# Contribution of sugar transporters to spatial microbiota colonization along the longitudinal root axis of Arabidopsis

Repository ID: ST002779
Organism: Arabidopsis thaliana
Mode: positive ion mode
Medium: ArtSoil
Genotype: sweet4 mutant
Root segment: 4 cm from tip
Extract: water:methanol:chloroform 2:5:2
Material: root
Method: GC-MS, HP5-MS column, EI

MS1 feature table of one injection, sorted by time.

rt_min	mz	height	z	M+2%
12.47	414.1	1.8e3	-	-
12.48	271.0	2.1e3	1	11
12.49	326.9	1.0e4	-	-
12.49	145.0	2.0e3	-	-
12.50	267.0	1.2e4	1	20
12.50	417.0	4.5e3	1	15
12.50	325.0	4.1e3	-	-
12.50	205.1	4.0e3	-	-
12.50	328.9	3.1e3	1	-
12.50	415.1	1.4e4	1	-
12.50	207.0	9.8e3	1	13
12.50	245.1	7.9e3	1	19
12.50	384.9	5.8e3	1	-
12.50	341.0	4.5e3	1	21
12.50	339.0	4.0e3	1	-
12.50	327.9	3.9e3	-	-
12.50	399.0	3.7e3	-	-
12.50	489.1	3.5e3	1	-
12.50	265.0	3.1e3	1	-
12.50	248.9	2.4e3	1	-
12.50	193.0	2.2e3	-	-
12.50	295.0	1.9e3	-	-
12.50	386.9	1.9e3	1	-
12.50	400.0	1.8e3	-	-
12.50	191.0	3.8e3	-	-
12.50	231.1	2.7e3	-	-
12.50	189.0	2.2e3	-	-
12.50	577.2	1.9e3	-	-
12.50	457.0	1.7e3	1	-
12.50	250.9	1.7e3	-	-
12.51	473.0	1.9e3	-	-
12.55	217.0	4.2e3	-	-
12.55	243.1	2.2e3	-	-
12.65	245.1	5.7e3	-	-
12.66	119.0	2.3e3	-	-
12.66	130.0	1.0e4	-	-
12.66	171.0	2.8e3	-	-
12.66	262.0	2.1e3	-	-
12.67	115.1	1.2e4	-	-
12.67	243.1	9.9e3	-	-
12.67	134.0	8.7e3	-	-
12.67	204.1	7.7e3	-	-
12.67	203.1	7.2e3	-	-
12.67	128.0	6.5e3	-	-
12.67	102.0	4.8e3	-	-
12.67	101.0	4.7e3	-	-
12.67	316.1	4.5e3	-	-
12.67	169.0	4.4e3	-	-
12.67	70.0	3.1e3	-	-
12.67	125.0	2.9e3	-	-
12.67	98.0	2.8e3	-	-
12.67	135.0	2.5e3	-	-
12.67	158.0	2.5e3	-	-
12.67	317.1	2.4e3	-	-
12.67	363.0	2.3e3	1	20
12.67	199.0	2.3e3	-	-
12.67	90.0	2.0e3	-	-
12.67	154.0	1.9e3	-	-
12.67	99.0	1.9e3	-	-
12.67	213.1	1.6e4	-	-
12.67	217.1	1.2e4	-	-
12.67	215.1	1.1e4	-	-
12.67	333.1	1.1e4	1	29
12.67	103.0	1.1e4	-	-
12.67	348.2	1.0e4	1	17
12.67	118.1	8.5e3	-	-
12.67	114.1	7.9e3	-	-
12.67	72.1	7.9e3	-	-
12.67	216.1	7.4e3	-	-
12.67	172.0	6.4e3	-	-
12.67	144.0	5.9e3	-	-
12.67	214.1	5.2e3	-	-
12.67	129.0	4.6e3	-	-
12.67	246.1	4.1e3	-	-
12.67	244.1	4.0e3	-	-
12.67	191.0	3.6e3	-	-
12.67	174.0	3.4e3	-	-
12.67	86.0	3.2e3	-	-
12.67	221.0	3.1e3	-	-
12.67	61.0	2.8e3	-	-
12.67	205.0	2.6e3	-	-
12.67	242.0	2.5e3	-	-
12.67	229.0	2.4e3	-	-
12.67	113.0	2.3e3	-	-
12.67	173.0	2.2e3	-	-
12.67	206.0	2.2e3	-	-
12.67	201.0	1.8e3	-	-
12.67	305.1	4.8e3	1	-
12.67	84.0	3.4e3	-	-
12.67	408.1	3.4e3	1	21
12.67	336.1	2.7e3	1	-
12.67	155.0	1.7e3	-	-
12.67	170.0	1.7e3	-	-
12.68	307.1	4.4e3	-	-
12.68	104.0	1.7e3	-	-
12.68	271.1	5.2e3	1	-
12.69	451.1	3.5e3	1	17
12.74	174.1	4.1e3	-	-
12.78	197.0	2.5e3	-	-
12.82	205.1	3.2e3	-	-
